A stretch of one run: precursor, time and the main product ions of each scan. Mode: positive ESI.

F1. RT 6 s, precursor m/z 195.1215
strong (>30%): 116.9611
medium (5-30%): 98.9699 88.9312 89.0555 133.0789 178.0384 158.9866 159.0234 114.9470
weak (<5%): 176.9947 152.9802 134.9678 56.9646 177.1071

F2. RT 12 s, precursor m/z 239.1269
strong (>30%): 163.0657 105.0270
medium (5-30%): 59.0485 77.0339 89.0547 212.9194 133.0850
weak (<5%): 98.9703

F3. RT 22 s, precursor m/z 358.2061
strong (>30%): 341.0736 341.1615
medium (5-30%): 256.9511
weak (<5%): 274.9593 103.0331 133.0778 89.0548 152.0537

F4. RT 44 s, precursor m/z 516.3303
strong (>30%): 516.3259 102.1290
medium (5-30%): 394.0057
weak (<5%): 245.8712 481.4224 434.9504 393.9203 367.9323 481.2434 101.1195 100.1101 305.8821 263.8764 456.1447

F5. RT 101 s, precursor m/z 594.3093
strong (>30%): 594.3079 184.0727
medium (5-30%): 478.2608 534.2888 475.2057 383.8979 427.8839
weak (<5%): 429.9673 125.0005 419.1837 487.0581 237.8365 489.9716 475.2285 449.2002 384.0104 104.1124 341.9552 279.8814 473.8445 86.0972 453.9023 417.8620 383.9841 382.9809 341.8913 256.9701

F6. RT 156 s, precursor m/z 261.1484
strong (>30%): 98.9755 158.9967
medium (5-30%): 159.0331 141.0050 99.9840 201.0401 140.0019 160.0418 116.9865 54.9866 159.9962

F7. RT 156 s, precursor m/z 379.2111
strong (>30%): 214.9533 256.9596
medium (5-30%): 232.9670 258.9601 149.0226 154.9330 257.0027 274.9748 186.9287 172.9397 145.9102 276.9782 258.9365 275.0052 163.9215 230.9018 318.9772
weak (<5%): 261.1498 228.9853 214.9827 119.0750 205.9637 112.9186 293.0294 250.9773

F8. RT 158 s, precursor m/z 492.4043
strong (>30%): 475.2964 102.1284 363.1710 419.2341 307.1086
medium (5-30%): 492.4032 251.0437
weak (<5%): 161.0945 269.1537

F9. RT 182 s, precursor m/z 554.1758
strong (>30%): 371.1013 355.0692
medium (5-30%): 223.0636 281.0511 554.1746 266.9990 537.1498 297.0820 207.0324
weak (<5%): 285.0102 519.1390 299.0612 225.0426 341.0185

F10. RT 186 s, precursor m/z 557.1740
strong (>30%): 374.1014 358.0674 373.0997 372.1010 557.1708 357.0708 356.0699
medium (5-30%): 225.0614 223.0652 268.9960 284.0490 371.1022 355.0697 224.0647 282.0509 522.1342 267.9977 283.0472 300.0768 269.9970 281.0485 540.1669 226.0610 496.9448 208.0334 298.0835 266.9971 207.0320

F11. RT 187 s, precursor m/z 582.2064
strong (>30%): 582.1982
medium (5-30%): 371.1003 432.9202 327.8510 521.9232 177.1257 399.8922 357.8718 436.9879
weak (<5%): 80.9494 311.8884

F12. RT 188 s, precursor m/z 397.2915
strong (>30%): 397.2953
medium (5-30%): 149.0234 150.0262 173.0493 380.2279 379.3038 173.0361 256.9623 262.1578 155.0441 155.0312 285.1684 323.2259 102.0629 261.1476 234.9697 232.9707
weak (<5%): 380.2070 113.1304 101.0619 303.1862 285.1547 71.0855 338.9721 216.9594

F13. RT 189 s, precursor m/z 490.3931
strong (>30%): 490.3866 100.1127
medium (5-30%): 473.1362 287.1846 371.2430 370.1971 223.1370 391.2685 410.3574
weak (<5%): 371.2319 149.0243 430.0915 393.3255 473.1573 371.2540 207.1019

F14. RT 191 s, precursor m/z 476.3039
strong (>30%): 476.3058 459.2813
medium (5-30%): 221.1320 364.1826 177.1107 309.9688 89.0599 327.8911 133.0833
weak (<5%): 432.2104 415.2529 265.9373 207.0360

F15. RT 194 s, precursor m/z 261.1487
strong (>30%): 98.9760 99.9809 160.0002
medium (5-30%): 141.0048 159.0354 158.9961 140.0021 178.0403 159.0120 177.0444 160.0348 226.1847 200.0184
weak (<5%): 243.1184 56.9784

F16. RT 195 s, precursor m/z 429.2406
strong (>30%): 429.2444 369.1952
medium (5-30%): 324.9754 322.8836 176.9710 324.9169 218.9755 386.9130 368.9812 237.0013
weak (<5%): 369.0096 306.9523 102.1271 221.0825 219.0204

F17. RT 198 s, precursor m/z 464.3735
strong (>30%): 464.3745 74.0983 223.0556
medium (5-30%): 447.1225 431.0852 149.0231 181.0152 359.0182 117.0751 281.9017 257.0469 117.0690 88.1131 73.0857 256.0195 232.9650 149.0453 214.9588
weak (<5%): 73.0107 324.9966 59.0593

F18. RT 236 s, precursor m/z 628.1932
strong (>30%): 371.1013 355.0699 628.1936
medium (5-30%): 445.1195 223.0634 281.0511 341.0174 429.0883 266.9987 297.0828 593.1567 285.0100 611.1666
weak (<5%): 299.0620 207.0322 359.0274

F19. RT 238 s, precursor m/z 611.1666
strong (>30%): 355.0700 371.1021
medium (5-30%): 445.1161 611.1703 223.0654 593.1600 341.0155 341.0322 358.9445 281.0502 566.8808 550.8431 550.9027 446.9124 266.9924 592.8851 444.9523 356.0648 531.1155 464.8318 285.0124 569.1428 488.9452 404.8521 400.8693 359.0254 304.8648 548.8773

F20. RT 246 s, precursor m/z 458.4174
strong (>30%): 398.2968 88.1132 416.3097
medium (5-30%): 458.4210 173.0428 286.1692 441.3201 285.1665 174.0463 155.0303 397.2866
weak (<5%): 415.3051 156.0333 353.9962

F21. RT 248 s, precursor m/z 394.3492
strong (>30%): 151.0280 150.0264 149.0235 377.3275 195.1237 394.3531 152.0321
medium (5-30%): 229.9294 289.9908 169.0382 281.1638 89.0599 271.9447 271.9786 133.0856 168.0361 247.9456 282.1655 71.0872 167.0332 187.9208 57.0726
weak (<5%): 113.1342 280.1653 170.0387 377.2297

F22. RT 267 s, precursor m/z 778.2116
strong (>30%): 778.2094 355.0704 371.0999
medium (5-30%): 429.0884 281.0497 445.1222 223.0625 341.0202 373.0808
weak (<5%): 297.0830 447.0945 299.0592 266.9995 743.1971 285.0123 415.0279 359.0313 447.1147

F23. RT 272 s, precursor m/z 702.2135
strong (>30%): 702.2124 355.0703 371.1021 429.0892 445.1187
medium (5-30%): 341.0179 281.0503 223.0636 667.1764 297.0832 267.0001
weak (<5%): 359.0298 519.1402 285.0105 299.0635 315.0923 463.1318 207.0338

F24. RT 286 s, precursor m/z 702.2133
strong (>30%): 702.2118 355.0700 371.1013 429.0866 445.1205
medium (5-30%): 341.0181 281.0513 223.0632 667.1763 297.0823 266.9989 359.0289
weak (<5%): 519.1364 299.0620 315.0928 285.0099 651.1439 207.0320 503.1060 685.1882

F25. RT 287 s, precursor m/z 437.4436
strong (>30%): 256.9645 420.3171 149.0222
medium (5-30%): 392.2827 88.1130 274.9767 437.4459 350.3422 150.0271 316.9877 377.1293 228.9802 292.9819 59.0660 276.1639 396.2866
weak (<5%): 377.0644 71.0871 85.1051 317.0133 314.9258 280.1649 57.0723 272.9216

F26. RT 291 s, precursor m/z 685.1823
strong (>30%): 355.0707 644.2842 429.0873 341.0209 502.8044 371.0989 267.0012 281.0494 623.0844 492.9015 285.0091 536.8594 518.8928 356.0767 564.9745 223.0677
medium (5-30%): 430.0814 564.8823 536.9984 518.8450 342.0164 445.1323 562.8095 445.1166 624.8901 580.9260 562.7124 520.8428

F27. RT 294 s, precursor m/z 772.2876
strong (>30%): 772.2773 88.1132
medium (5-30%): 710.0791 587.8734 429.0986 710.1054 295.1025 648.1989 149.0422
weak (<5%): 737.1951 648.8655 631.9192 585.9252 355.0688 88.0752 501.8151

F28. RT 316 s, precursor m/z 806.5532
strong (>30%): 806.5544
medium (5-30%): 184.0736 650.4385 661.4640 537.3405 621.4382
weak (<5%): 550.3556 222.0918 606.4169 690.4709 341.1231 354.1318 478.3285 569.3281 282.1092 803.9846 438.2325 760.5480 415.2165 416.2083 414.2705 564.3741 477.3238 366.2029 660.4597 653.4128 396.1801 424.2097

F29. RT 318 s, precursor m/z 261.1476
strong (>30%): 98.9754 160.0017
medium (5-30%): 99.9803 141.0052 140.0025 160.0367 158.9953 201.0296 140.9843 177.0434 220.0584 243.0673 159.0303 200.9746 201.0613 201.0924 141.0412 178.0099 177.0055 226.1856 220.0924 219.0349 116.9843 159.0464 158.0150 261.1508
weak (<5%): 201.0146 244.1449

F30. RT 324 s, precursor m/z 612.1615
strong (>30%): 355.0702 281.0510 612.1653 297.0831 223.0634
medium (5-30%): 299.0612 595.1387 207.0323 373.0837 371.1001 266.9997 225.0437

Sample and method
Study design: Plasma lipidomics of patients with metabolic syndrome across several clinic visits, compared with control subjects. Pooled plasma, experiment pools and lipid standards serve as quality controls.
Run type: pooled QC
Title: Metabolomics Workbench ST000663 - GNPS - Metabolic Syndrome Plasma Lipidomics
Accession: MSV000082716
